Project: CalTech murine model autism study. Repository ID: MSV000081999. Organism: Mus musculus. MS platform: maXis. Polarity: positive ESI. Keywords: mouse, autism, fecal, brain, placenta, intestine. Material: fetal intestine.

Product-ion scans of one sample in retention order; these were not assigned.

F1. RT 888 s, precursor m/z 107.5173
m/z	Abund
77.0008	92
80.9414	61
86.0060	999
87.0056	341
90.9521	117
95.0111	301
97.9451	49
104.0181	101
104.0339	98
105.0129	98
105.0724	40

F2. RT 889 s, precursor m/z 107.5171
m/z	Abund
76.9948	303
82.9961	246
85.9440	205
86.0038	999
87.0069	262
90.9524	295
93.0216	467
95.0119	737
96.0105	581
98.0131	303

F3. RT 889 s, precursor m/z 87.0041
m/z	Abund
76.9996	206
87.0029	999

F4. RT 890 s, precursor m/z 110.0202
m/z	Abund
77.9984	53
86.0067	47
87.0041	999
95.0117	53
96.0092	774
97.0108	44
98.0140	141
99.0129	373
105.0150	83
108.0179	42
110.0186	100

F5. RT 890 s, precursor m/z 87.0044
m/z	Abund
86.0062	999
86.5068	259
87.0030	521

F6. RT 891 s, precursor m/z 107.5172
m/z	Abund
77.9963	57
85.0082	93
86.0063	999
87.0025	113
88.9510	96
90.9458	68
91.8777	110
95.0114	388
96.0099	433
98.0141	410
99.0125	159

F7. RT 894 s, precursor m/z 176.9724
m/z	Abund
84.9540	159
114.9708	458
128.9473	147
130.9786	123
135.9476	235
146.9593	187
152.9904	171
153.9394	338
153.9691	283
158.9629	728
159.9686	362
162.9747	350
167.0237	271
176.9731	999

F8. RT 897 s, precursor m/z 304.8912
m/z	Abund
113.9629	207
189.8729	345
197.8922	166
208.8822	198
226.8939	345
235.8734	184
251.8824	198
253.8807	999
254.8887	198
269.8706	216
276.8958	456
280.8680	539
281.8714	424
298.8736	428

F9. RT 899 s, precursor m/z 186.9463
m/z	Abund
90.9490	192
91.9553	221
97.9685	128
105.9329	157
114.9713	327
117.9812	601
119.9524	186
123.9462	155
128.9502	325
135.9487	170
145.9324	199
163.9413	725
164.9513	135
181.9504	999

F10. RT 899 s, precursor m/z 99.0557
m/z	Abund
74.9415	134
77.9989	112
84.9944	93
87.0042	999
88.0038	81
88.0223	115
88.9493	68
90.9465	233
95.0060	205
96.0094	576
97.0087	199

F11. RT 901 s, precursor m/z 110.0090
m/z	Abund
85.8958	52
86.0064	146
87.0042	999
88.0064	75
90.9472	82
95.0128	97
96.0094	541
97.0114	251
98.0110	60
99.0118	127
99.9489	257
100.9405	65
106.0152	262
107.0088	52
